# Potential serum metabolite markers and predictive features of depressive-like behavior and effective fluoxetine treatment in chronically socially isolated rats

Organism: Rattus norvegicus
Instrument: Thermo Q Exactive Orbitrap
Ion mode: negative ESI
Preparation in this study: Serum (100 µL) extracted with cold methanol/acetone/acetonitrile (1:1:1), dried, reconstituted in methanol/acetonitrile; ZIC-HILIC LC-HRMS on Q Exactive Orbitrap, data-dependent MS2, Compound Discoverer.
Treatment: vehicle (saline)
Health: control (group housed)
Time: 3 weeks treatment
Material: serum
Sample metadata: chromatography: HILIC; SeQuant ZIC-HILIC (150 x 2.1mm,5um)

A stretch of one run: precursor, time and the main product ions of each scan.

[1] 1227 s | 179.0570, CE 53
> [57.9755,82]
> [91.9732,97]
> [120.0982,88]
> [122.9613,81]
> [138.0701,100]
> [141.8142,92]
> [150.0699,90]
> [150.9557,85]

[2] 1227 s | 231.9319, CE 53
> [51.0254,78]
> [77.2919,89]
> [107.7445,82]
> [154.3759,100]
> [161.4148,96]

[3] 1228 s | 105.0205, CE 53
> [102.2951,100]

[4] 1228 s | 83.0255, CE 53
> [51.5894,28]
> [68.5420,36]
> [76.0204,48]
> [77.0157,33]
> [81.4895,45]
> [83.0258,100]

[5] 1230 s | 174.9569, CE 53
> [68.0255,2]
> [87.0574,2]
> [90.9722,44]
> [118.9677,100]
> [137.8718,3]
> [146.9625,94]
> [174.9575,9]

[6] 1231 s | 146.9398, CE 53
> [61.9883,100]
> [89.0251,9]
> [90.9722,11]
> [102.9497,5]
> [113.0809,5]
> [118.9677,10]

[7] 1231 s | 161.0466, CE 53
> [57.5040,44]
> [69.3824,50]
> [73.0296,100]
> [74.8623,53]
> [76.6872,42]
> [103.6861,50]
> [114.7909,59]
> [158.6888,51]

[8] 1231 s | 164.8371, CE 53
> [53.9712,84]
> [63.0650,75]
> [63.9514,80]
> [102.1406,99]
> [106.1460,100]

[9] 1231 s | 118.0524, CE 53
> [52.7272,100]
> [56.6664,90]
> [76.2048,94]
> [78.1795,93]
> [92.9897,99]
> [94.4205,94]
> [110.9700,98]

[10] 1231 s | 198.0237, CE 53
> [61.9884,100]
> [63.9626,88]
> [123.8518,84]
> [126.1178,83]

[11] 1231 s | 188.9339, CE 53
> [51.2106,66]
> [59.0139,99]
> [59.2046,75]
> [59.3952,65]
> [65.8257,78]
> [66.5174,79]
> [66.9006,100]
> [109.9288,88]

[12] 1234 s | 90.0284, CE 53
> [80.5367,4]
> [90.0285,100]

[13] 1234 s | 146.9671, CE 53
> [53.8934,3]
> [60.0105,4]
> [61.9884,100]
> [87.9259,7]
> [118.9678,9]

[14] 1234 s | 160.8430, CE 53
> [59.0140,23]
> [73.0294,24]
> [104.8630,23]
> [160.8429,100]

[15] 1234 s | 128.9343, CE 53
> [59.3177,56]
> [62.6337,70]
> [67.5894,60]
> [70.1506,61]
> [82.6645,57]
> [84.9438,100]
> [85.4625,65]
> [101.4953,61]
> [109.3389,71]

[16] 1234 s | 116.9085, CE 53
> [59.0137,45]
> [71.0503,69]
> [73.0297,65]
> [86.8726,49]
> [99.9268,100]
> [101.0074,48]

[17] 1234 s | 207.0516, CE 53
> [60.5574,84]
> [101.4205,92]
> [177.7521,100]

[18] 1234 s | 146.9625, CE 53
> [57.9784,4]
> [61.9883,100]
> [89.0252,5]
> [90.9724,6]
> [94.1010,5]
> [118.9677,21]

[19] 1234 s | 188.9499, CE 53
> [73.0168,76]
> [88.8851,83]
> [99.0201,100]
> [143.1274,93]
> [174.8287,93]
> [184.7757,96]

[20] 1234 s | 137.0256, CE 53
> [50.8927,21]
> [69.1071,26]
> [93.0354,100]

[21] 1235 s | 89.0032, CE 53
> [71.0140,100]
> [72.9933,22]
> [87.0097,64]

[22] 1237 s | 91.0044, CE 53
> [56.0650,84]
> [61.6805,100]

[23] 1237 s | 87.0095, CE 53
> [60.3906,21]
> [76.9816,22]
> [82.7844,21]
> [87.0094,100]

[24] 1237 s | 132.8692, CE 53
> [60.6449,12]
> [63.5203,12]
> [66.6386,11]
> [76.7265,13]
> [80.3733,13]
> [88.3560,11]
> [92.2642,11]
> [92.4494,12]
> [132.8691,100]

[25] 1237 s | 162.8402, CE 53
> [58.1960,28]
> [63.3093,29]
> [82.8094,30]
> [89.5213,35]
> [90.9704,28]
> [99.9703,37]
> [107.3635,38]
> [128.3336,30]
> [162.8404,100]

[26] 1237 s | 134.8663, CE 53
> [61.7797,7]
> [64.6208,7]
> [67.7467,9]
> [80.9777,8]
> [95.8776,10]
> [103.4469,9]
> [112.7994,8]
> [134.8667,100]

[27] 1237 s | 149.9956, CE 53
> [56.4875,72]
> [57.7884,70]
> [88.4356,100]
> [104.9338,82]
> [130.9085,83]

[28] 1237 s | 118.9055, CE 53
> [51.1570,94]
> [60.0245,80]
> [61.5711,100]

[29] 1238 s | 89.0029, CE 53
> [71.0139,100]
> [87.0094,64]

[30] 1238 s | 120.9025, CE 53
> [74.5610,96]
> [89.9447,100]
> [103.8914,98]

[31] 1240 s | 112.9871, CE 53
> [54.4839,9]
> [54.5118,8]
> [60.4801,8]
> [68.9959,100]
> [71.2138,10]

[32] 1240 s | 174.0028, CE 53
> [61.9883,100]
> [70.3520,5]
> [83.8702,6]
> [91.9763,6]
> [104.2378,5]
> [106.7315,6]
> [146.4687,6]

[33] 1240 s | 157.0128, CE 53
> [62.0167,16]
> [78.0316,17]
> [89.0250,100]
> [105.0121,18]

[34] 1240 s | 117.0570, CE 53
> [55.0162,49]
> [71.0505,82]
> [99.9268,100]

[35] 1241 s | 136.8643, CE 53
> [55.3602,23]
> [56.8451,20]
> [60.8732,22]
> [61.7543,23]
> [64.4220,26]
> [71.4797,28]
> [93.0356,94]
> [136.8640,100]

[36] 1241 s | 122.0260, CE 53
> [61.9882,72]
> [66.0353,57]
> [94.0311,100]
> [122.0265,77]

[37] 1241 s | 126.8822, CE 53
> [80.8790,30]
> [82.9466,100]
> [91.9717,33]
> [109.1154,40]

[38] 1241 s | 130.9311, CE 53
> [66.9165,44]
> [85.0663,100]
> [85.8989,57]

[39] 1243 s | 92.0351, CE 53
> [56.8642,5]
> [89.1544,6]
> [89.3623,7]
> [92.0354,100]

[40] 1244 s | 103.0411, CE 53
> [57.0344,53]
> [59.0136,100]
> [73.0295,83]
> [103.0412,81]

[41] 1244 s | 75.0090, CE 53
> [53.1297,7]
> [54.8462,7]
> [61.1268,8]
> [66.4100,8]
> [72.9931,8]
> [75.0091,100]

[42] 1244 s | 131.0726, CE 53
> [83.0415,34]
> [83.1191,37]
> [85.0663,100]
> [91.9045,49]
> [131.0728,54]

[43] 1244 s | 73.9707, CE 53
> [60.8453,86]
> [73.9708,100]

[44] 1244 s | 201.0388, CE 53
> [53.2301,14]
> [69.4685,18]
> [75.2430,19]
> [80.7471,19]
> [84.8182,19]
> [89.0253,100]
> [95.8513,18]
> [104.6900,20]

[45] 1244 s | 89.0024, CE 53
> [71.0139,100]
> [87.0093,76]

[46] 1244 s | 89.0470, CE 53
> [71.0140,100]
> [87.0094,77]

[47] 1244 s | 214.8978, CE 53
> [54.3435,62]
> [80.2561,87]
> [88.8485,77]
> [95.8452,84]
> [123.4166,100]
> [140.2565,83]
> [144.7063,77]
> [159.9603,91]

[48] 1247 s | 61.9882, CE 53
> [61.9883,100]

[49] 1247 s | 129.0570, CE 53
> [55.1697,93]
> [66.7481,100]
> [119.5732,97]

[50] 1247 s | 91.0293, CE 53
> [56.6642,21]
> [70.4799,23]
> [86.6889,22]
> [91.0294,100]

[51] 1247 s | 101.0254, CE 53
> [54.1129,56]
> [56.7732,62]
> [73.0295,100]

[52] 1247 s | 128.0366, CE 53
> [90.9981,45]
> [99.0477,60]
> [116.9450,49]
> [128.0369,100]

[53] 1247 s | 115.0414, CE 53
> [62.9366,87]
> [87.0674,74]
> [88.0725,94]
> [91.9755,100]

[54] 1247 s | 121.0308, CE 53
> [60.2991,18]
> [63.3830,14]
> [65.4802,14]
> [81.9427,16]
> [117.6486,18]
> [121.0311,100]

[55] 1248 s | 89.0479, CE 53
> [71.0139,100]
> [72.9932,19]
> [87.0094,62]

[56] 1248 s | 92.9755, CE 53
> [54.5756,75]
> [56.3185,79]
> [59.0961,84]
> [78.1124,93]
> [90.3144,100]

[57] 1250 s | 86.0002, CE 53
> [51.6672,37]
> [63.6359,55]
> [67.0918,44]
> [73.3347,47]
> [86.0002,100]

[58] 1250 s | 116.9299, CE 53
> [65.0142,24]
> [91.9742,51]
> [99.9267,100]
> [116.9300,96]

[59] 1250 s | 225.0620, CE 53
> [70.9368,75]
> [136.9602,90]
> [181.9152,100]
> [212.9196,99]

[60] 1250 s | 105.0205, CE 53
> [59.0137,67]
> [62.9452,61]
> [91.9759,100]
> [98.8920,61]

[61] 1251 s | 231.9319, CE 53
> [60.0719,94]
> [103.9551,92]
> [162.1827,97]
> [166.1256,100]

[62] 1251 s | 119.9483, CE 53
> [50.0610,17]
> [61.9883,100]
> [94.9244,22]
> [96.1165,22]

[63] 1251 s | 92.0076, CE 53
> [54.1188,81]
> [66.6350,96]
> [69.3800,100]
> [88.6616,100]

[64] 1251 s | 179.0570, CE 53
> [51.2217,68]
> [51.4527,76]
> [62.1113,84]
> [71.2888,75]
> [94.3268,100]
> [107.8061,98]
> [129.1730,89]
> [153.1102,91]

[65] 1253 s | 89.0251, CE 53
> [71.0140,3]
> [87.0094,2]
> [89.0252,100]

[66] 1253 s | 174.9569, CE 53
> [71.0598,5]
> [90.9721,49]
> [118.9676,100]
> [146.9625,90]
> [174.9569,7]

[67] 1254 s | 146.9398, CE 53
> [61.9883,100]
> [76.0550,4]
> [87.9256,4]
> [89.0251,5]
> [90.9721,7]
> [118.9676,6]
> [127.1118,4]

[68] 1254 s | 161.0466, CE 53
> [52.9897,85]
> [73.0299,100]
> [126.1649,81]

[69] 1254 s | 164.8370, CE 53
> [54.3729,30]
> [74.5997,28]
> [78.0345,35]
> [79.2228,31]
> [106.8571,34]
> [140.4964,34]
> [164.8370,100]

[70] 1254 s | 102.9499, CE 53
> [57.0345,50]
> [58.8918,24]
> [59.0137,100]
> [73.0297,52]

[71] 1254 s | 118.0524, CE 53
> [63.0390,67]
> [64.4066,56]
> [74.0250,100]
> [93.0368,87]
> [114.7248,66]

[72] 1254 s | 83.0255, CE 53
> [59.4799,29]
> [63.8039,35]
> [67.9139,30]
> [83.0256,100]

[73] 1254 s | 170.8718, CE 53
> [50.8176,67]
> [52.7051,64]
> [55.5978,69]
> [66.2985,88]
> [110.9353,99]
> [111.3401,85]
> [139.3691,100]
> [143.8888,88]
> [154.7941,98]

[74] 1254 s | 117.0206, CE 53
> [73.0070,46]
> [73.0298,85]
> [86.8801,46]
> [99.9268,100]
> [107.1134,42]
